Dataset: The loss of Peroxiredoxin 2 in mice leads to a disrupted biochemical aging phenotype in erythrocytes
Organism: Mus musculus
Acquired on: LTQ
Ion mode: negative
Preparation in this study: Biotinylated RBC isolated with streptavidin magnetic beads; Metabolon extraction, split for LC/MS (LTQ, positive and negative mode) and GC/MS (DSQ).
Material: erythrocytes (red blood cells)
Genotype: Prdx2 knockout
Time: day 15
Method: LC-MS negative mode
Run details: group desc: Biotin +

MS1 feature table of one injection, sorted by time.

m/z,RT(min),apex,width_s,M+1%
357.6,0.66,1.4e4,2,-
331.1,0.66,1.0e4,2,-
168.0,0.66,8.4e3,2,-
341.8,0.66,7.3e3,2,-
332.0,0.66,5.3e3,1,-
178.1,0.66,2.1e3,2,-
238.2,0.66,1.9e3,2,-
520.1,0.66,1.2e4,2,-
191.1,0.66,5.8e3,2,-
325.8,0.66,4.7e3,2,-
159.1,0.67,1.5e4,9,-
148.1,0.67,1.2e4,3,-
300.9,0.67,9.8e3,2,-
169.0,0.67,9.2e3,3,-
457.6,0.68,1.5e4,1,-
400.7,0.68,1.4e4,2,-
470.7,0.68,1.4e4,5,-
178.9,0.68,1.4e4,2,-
358.7,0.68,1.3e4,3,-
308.8,0.68,1.3e4,5,-
240.8,0.68,1.2e4,3,-
326.9,0.68,1.0e4,6,-
298.8,0.68,1.0e4,6,-
734.5,0.68,9.9e3,2,-
431.7,0.68,1.5e4,5,-
436.6,0.68,1.5e4,3,-
565.4,0.68,1.5e4,4,-
538.4,0.68,1.5e4,2,-
531.7,0.68,1.5e4,4,-
601.5,0.68,1.4e4,4,-
262.9,0.68,1.4e4,5,-
708.9,0.68,1.4e4,5,-
726.6,0.68,1.4e4,3,-
585.6,0.68,1.4e4,3,-
417.8,0.68,1.4e4,3,-
529.7,0.68,1.4e4,2,-
416.7,0.68,1.3e4,3,-
888.3,0.68,1.2e4,2,-
544.6,0.68,1.2e4,3,-
325.0,0.68,1.0e4,3,-
386.8,0.68,1.0e4,6,-
273.0,0.68,9.4e3,7,-
108.1,0.68,9.3e3,65,-
116.1,0.68,8.1e3,5,-
860.0,0.69,1.6e4,3,84
539.7,0.69,1.6e4,5,-
744.2,0.69,1.6e4,3,-
698.7,0.69,1.5e4,4,-
747.8,0.69,1.5e4,4,-
547.6,0.69,1.5e4,4,-
546.5,0.69,1.5e4,4,-
523.6,0.69,1.5e4,5,-
474.3,0.69,1.4e4,4,-
384.9,0.69,1.4e4,6,-
751.4,0.69,1.4e4,4,-
506.1,0.69,1.4e4,3,-
793.9,0.69,1.3e4,3,-
779.9,0.69,1.3e4,4,-
846.7,0.69,1.3e4,3,-
770.6,0.69,1.1e4,4,-
920.1,0.69,8.6e3,6,-
844.1,0.69,8.0e3,2,-
833.4,0.70,1.6e4,4,-
712.3,0.70,1.6e4,4,-
745.9,0.70,1.5e4,3,-
785.4,0.70,1.5e4,4,-
768.1,0.70,1.4e4,4,-
917.6,0.70,1.4e4,3,-
791.0,0.70,1.4e4,3,-
615.5,0.70,1.4e4,4,-
743.7,0.70,1.3e4,6,-
375.8,0.70,1.3e4,4,-
912.0,0.70,1.2e4,3,-
761.8,0.70,1.2e4,4,-
214.1,0.70,1.2e4,5,-
448.0,0.70,1.1e4,5,-
921.3,0.70,1.1e4,4,-
853.6,0.70,1.1e4,5,82
876.3,0.70,9.6e3,3,-
136.2,0.70,6.5e3,4,-
807.1,0.70,1.5e4,4,-
725.5,0.70,1.5e4,3,-
741.7,0.70,1.5e4,3,-
821.5,0.70,1.5e4,3,60
592.3,0.70,1.5e4,4,-
765.6,0.70,1.4e4,5,-
794.8,0.70,1.4e4,3,-
752.5,0.70,1.4e4,4,-
706.9,0.70,1.4e4,3,-
811.1,0.70,1.4e4,4,-
330.7,0.70,1.3e4,5,-
783.5,0.70,1.3e4,5,-
828.6,0.70,1.2e4,3,-
758.9,0.70,1.1e4,2,-
851.9,0.70,1.1e4,3,-
829.3,0.70,1.1e4,3,-
397.9,0.70,1.1e4,5,-
887.3,0.70,1.0e4,4,-
367.8,0.70,1.0e4,9,-
486.9,0.70,9.5e3,3,-
838.7,0.70,9.3e3,3,-
929.3,0.71,1.5e4,3,-
801.1,0.71,1.4e4,2,-
885.8,0.71,1.4e4,4,-
763.6,0.71,1.3e4,2,-
866.1,0.71,1.3e4,2,-
745.3,0.71,1.3e4,3,-
857.1,0.71,1.2e4,3,-
730.0,0.71,1.2e4,3,-
835.9,0.71,1.2e4,4,-
823.5,0.71,1.2e4,3,-
351.7,0.71,1.2e4,3,-
839.7,0.71,1.2e4,5,-
886.5,0.71,9.9e3,3,-
789.0,0.71,9.8e3,5,-
831.3,0.71,7.0e3,3,-
820.7,0.72,1.5e4,3,-
940.9,0.72,1.5e4,3,-
668.7,0.72,1.4e4,2,-
908.1,0.72,1.4e4,3,-
479.0,0.72,1.4e4,5,-
693.5,0.72,1.3e4,4,-
878.9,0.72,1.3e4,4,-
759.5,0.72,1.3e4,5,-
682.4,0.72,1.3e4,4,-
274.0,0.72,1.2e4,2,-
798.7,0.72,1.2e4,3,-
785.0,0.72,1.2e4,3,-
226.0,0.72,9.4e3,3,-
989.9,0.72,9.0e3,3,-
832.1,0.72,7.6e3,3,-
883.1,0.72,7.6e3,3,-
423.3,0.72,6.9e3,3,-
174.2,0.72,6.8e3,3,-
670.7,0.73,1.5e4,3,-
501.9,0.73,1.5e4,4,-
561.6,0.73,1.3e4,6,-
646.9,0.73,1.3e4,3,-
845.6,0.73,1.2e4,2,-
434.8,0.73,8.6e3,2,-
499.5,0.73,8.3e3,1,-
533.6,0.73,1.2e4,2,-
819.8,0.73,9.3e3,2,-
451.6,0.74,8.4e3,3,-
444.8,0.74,7.2e3,2,-
131.1,0.75,6.4e3,21,-
541.4,0.75,4.6e3,1,-
203.0,0.75,4.2e3,1,-
336.0,0.75,3.1e3,2,-
438.9,0.75,8.1e3,3,-
249.1,0.75,8.1e3,3,-
340.9,0.75,5.4e3,3,-
333.0,0.75,4.8e3,2,-
611.3,0.75,3.8e3,2,-
301.1,0.75,3.7e3,3,-
154.1,0.76,1.1e4,3,-
393.0,0.76,8.1e3,3,-
476.8,0.76,4.3e3,3,-
429.1,0.76,4.3e3,3,-
338.1,0.76,4.0e3,3,-
403.7,0.76,2.7e3,3,-
661.1,0.76,2.1e3,1,-
585.6,0.76,1.8e3,3,-
338.3,0.77,4.2e3,3,-
400.2,0.77,2.9e3,3,-
298.1,0.77,1.9e3,2,-
352.2,0.77,1.7e3,2,-
238.1,0.77,1.6e3,2,-
204.2,0.77,1.5e3,3,-
368.2,0.78,8.4e3,3,-
401.1,0.78,7.5e3,3,17
384.1,0.78,6.9e3,3,-
702.0,0.78,2.6e3,2,-
519.8,0.78,2.6e3,3,-
176.1,0.78,2.5e3,5,-
193.1,0.78,2.0e3,2,-
275.0,0.78,1.8e3,4,-
114.2,0.78,5.1e3,4,-
216.9,0.78,3.3e3,3,-
142.2,0.78,2.2e3,6,-
192.1,0.78,1.6e3,3,-
313.4,0.78,1.3e3,2,-
191.1,0.79,1.6e3,5,-
253.1,0.80,1.5e4,3,-
501.3,0.80,1.8e3,2,-
207.0,0.81,2.6e3,3,-
299.1,0.81,2.0e3,3,-
268.2,0.81,1.7e3,5,-
311.4,0.81,1.7e3,4,-
312.1,0.81,1.5e3,3,-
228.1,0.82,1.0e4,4,-
273.9,0.82,1.4e3,5,-
342.1,0.83,1.8e3,2,-
175.0,0.84,7.6e3,4,-
120.3,0.84,5.0e3,12,-
140.1,0.84,3.2e3,6,-
267.2,0.84,2.1e3,5,-
316.4,0.84,1.4e3,4,-
148.3,0.85,1.2e4,7,-
266.8,0.85,2.8e3,2,-
126.2,0.85,1.8e3,7,-
524.2,0.87,1.6e3,3,-
643.1,0.88,3.4e3,2,16
558.1,0.88,3.1e3,2,25
310.1,0.88,2.2e3,2,-
326.1,0.89,2.6e3,3,-
330.4,0.91,1.9e3,5,-
116.2,0.93,5.9e3,5,-
543.8,0.93,2.6e3,5,-
263.0,0.94,1.7e3,3,-
536.2,0.94,1.4e3,3,33
263.8,0.95,9.4e3,2,16
224.1,0.95,2.8e3,2,-
329.3,0.96,1.9e3,9,-
248.0,0.96,1.5e3,4,-
272.7,0.96,1.4e3,3,-
188.9,1.00,4.9e3,5,-
300.4,1.00,1.6e3,2,-
245.0,1.02,8.5e3,3,17
200.2,1.04,3.1e3,3,-
224.1,1.05,3.1e3,3,-
244.0,1.05,1.8e3,5,-
344.4,1.05,1.3e3,3,-
662.8,1.10,2.5e3,2,44
212.2,1.10,4.5e3,5,-
215.1,1.10,2.2e3,21,-
341.1,1.10,1.8e3,4,30
302.9,1.11,1.5e4,2,17
631.0,1.11,1.6e3,2,29
337.3,1.11,1.6e3,4,-
222.2,1.11,1.4e3,5,-
167.1,1.12,7.7e3,3,-
325.1,1.12,3.6e3,3,-
302.1,1.12,3.5e3,2,-
235.0,1.12,2.5e3,4,-
251.0,1.12,2.2e3,4,-
482.5,1.12,1.5e3,2,-
338.1,1.12,4.3e3,4,-
423.0,1.12,3.6e3,2,16
211.1,1.12,3.0e3,4,-
196.2,1.12,3.0e3,5,-
326.4,1.13,1.5e3,2,-
339.0,1.15,1.6e3,9,-
237.2,1.15,1.4e3,6,-
293.2,1.16,1.4e3,2,-
380.9,1.16,2.6e3,4,-
160.2,1.16,2.2e3,4,-
300.3,1.18,1.4e3,5,-
455.0,1.19,1.2e4,2,24
301.0,1.21,2.6e3,4,-
235.1,1.22,1.5e3,2,-
260.9,1.23,2.0e3,10,-
328.6,1.23,1.4e3,10,-
120.3,1.25,3.4e3,21,-
178.2,1.25,2.9e3,3,-
229.9,1.27,1.0e4,3,-
326.1,1.27,3.1e3,3,-
242.2,1.27,2.0e3,8,-
252.0,1.27,1.7e3,4,-
360.2,1.27,1.6e3,2,-
214.1,1.28,5.6e3,3,-
355.0,1.28,2.3e3,3,32
264.0,1.28,1.9e3,3,-
268.0,1.28,1.8e3,2,-
359.1,1.28,1.3e3,3,-
533.0,1.28,1.3e3,4,-
229.1,1.29,5.6e3,4,-
458.7,1.29,1.4e3,3,-
324.9,1.29,1.7e3,4,-
314.1,1.29,1.4e3,3,-
696.3,1.30,2.2e3,2,-
699.5,1.31,2.3e3,2,-
156.2,1.31,1.7e3,12,-
210.1,1.31,1.4e3,4,-
994.7,1.31,9.7e3,1,-
540.1,1.31,6.7e3,1,9
697.5,1.31,5.3e3,3,39
683.8,1.31,3.9e3,2,-
745.7,1.31,2.4e3,2,23
202.3,1.31,1.8e3,3,-
694.2,1.31,1.5e3,2,-
702.8,1.31,1.5e3,3,-
692.1,1.32,2.4e3,2,-
682.1,1.32,1.9e3,1,-
761.5,1.32,1.5e3,3,-
265.1,1.32,1.4e3,21,-
701.8,1.32,1.3e3,3,-
274.2,1.34,9.8e3,2,19
224.2,1.34,6.8e3,2,-
243.1,1.36,6.9e3,2,-
309.1,1.36,1.4e3,2,-
407.0,1.37,5.0e3,2,30
466.2,1.37,1.6e3,4,-
286.5,1.37,1.4e3,6,-
156.4,1.38,2.3e3,3,-
223.0,1.38,5.0e3,3,-
285.2,1.38,1.4e3,6,-
436.9,1.39,1.4e3,2,-
372.7,1.40,1.5e3,22,-
311.2,1.40,1.3e3,5,-
216.9,1.40,3.7e3,4,-
222.1,1.40,2.2e3,4,-
233.1,1.40,2.2e3,5,-
266.2,1.40,1.7e3,2,-
194.1,1.41,7.7e3,2,-
266.9,1.41,7.5e3,2,-
402.3,1.41,4.0e3,2,35
326.7,1.41,2.4e3,4,-
320.4,1.41,2.4e3,2,-
289.1,1.41,2.1e3,3,-
460.7,1.41,1.6e3,2,-
305.2,1.41,1.5e3,2,-
206.2,1.41,1.3e3,17,-
130.2,1.42,7.6e3,2,-
280.3,1.43,2.2e3,7,-
302.1,1.43,1.4e3,7,-
223.1,1.43,3.5e3,3,-
285.6,1.43,1.9e3,2,-
202.3,1.43,1.6e3,3,-
377.0,1.44,1.2e4,1,24
207.1,1.44,3.5e3,2,-
308.0,1.44,1.6e3,2,-
328.2,1.46,1.7e3,4,-
244.5,1.46,2.9e3,5,-
330.5,1.46,1.5e3,3,-
261.0,1.47,1.9e3,9,-
144.3,1.50,3.8e3,30,-
228.1,1.51,5.7e3,3,-
182.1,1.52,5.9e3,4,-
378.2,1.52,3.7e3,2,40
302.3,1.52,2.5e3,4,-
363.1,1.53,7.3e3,2,-
181.1,1.53,3.6e3,5,-
240.1,1.53,1.5e3,4,-
242.2,1.53,2.6e3,4,-
259.1,1.54,5.8e3,2,23
237.1,1.54,3.2e3,2,24
355.1,1.54,1.6e3,2,-
222.1,1.55,1.9e3,2,-
344.6,1.55,1.3e3,6,-
353.2,1.56,2.1e3,2,29
246.0,1.56,1.4e3,5,-
329.0,1.59,2.5e3,6,-
236.2,1.60,2.9e3,2,-
500.0,1.61,1.6e3,2,-
420.2,1.62,1.5e3,3,35
312.4,1.63,1.8e3,5,-
355.9,1.63,1.6e3,2,-
266.4,1.63,1.4e3,6,-
160.2,1.65,1.9e3,3,-
662.1,1.66,3.9e3,2,56
190.2,1.66,3.1e3,4,-
372.4,1.66,1.8e3,4,-
330.4,1.66,1.8e3,14,-
246.7,1.66,1.5e3,10,-
398.2,1.67,3.6e3,2,-
365.3,1.67,1.4e3,2,-
300.5,1.68,2.3e3,7,-
381.0,1.68,1.6e3,3,-
500.0,1.68,1.5e3,2,-
267.2,1.69,2.1e3,4,-
251.1,1.69,4.6e3,2,19
443.1,1.70,4.3e3,2,24
244.8,1.70,3.5e3,23,-
662.1,1.71,3.7e3,2,-
212.1,1.72,3.3e3,8,-
338.6,1.72,1.7e3,14,-
420.9,1.73,2.2e3,3,21
316.5,1.73,2.1e3,13,-
373.1,1.75,1.6e3,5,-
228.4,1.75,4.0e3,5,-
397.2,1.75,2.5e3,2,-
267.1,1.76,2.3e3,6,-
363.3,1.78,1.3e3,4,-
434.3,1.79,3.1e3,2,-
541.0,1.79,1.3e3,2,-
498.0,1.79,1.5e3,2,23
202.2,1.79,1.3e3,2,-
265.2,1.79,1.3e3,16,-
120.3,1.80,3.1e3,13,-
332.6,1.81,1.4e3,2,-
387.0,1.83,1.7e3,3,28
341.2,1.84,2.3e3,4,-
192.2,1.84,1.8e3,2,-
242.2,1.84,1.5e3,6,-
228.9,1.85,5.3e3,8,-
328.2,1.85,1.6e3,5,-
122.3,1.86,1.3e4,4,-
570.2,1.87,2.2e3,1,37
239.2,1.88,5.0e3,3,-
301.1,1.88,2.5e3,11,-
435.0,1.89,1.4e4,2,22
271.3,1.89,2.3e3,9,-
480.5,1.89,2.2e3,2,-
276.0,1.89,2.0e3,2,-
607.9,1.89,1.6e3,3,-
345.0,1.90,1.4e4,2,29
233.9,1.90,1.3e4,2,17
367.2,1.90,7.0e3,2,26
217.2,1.90,5.9e3,3,-
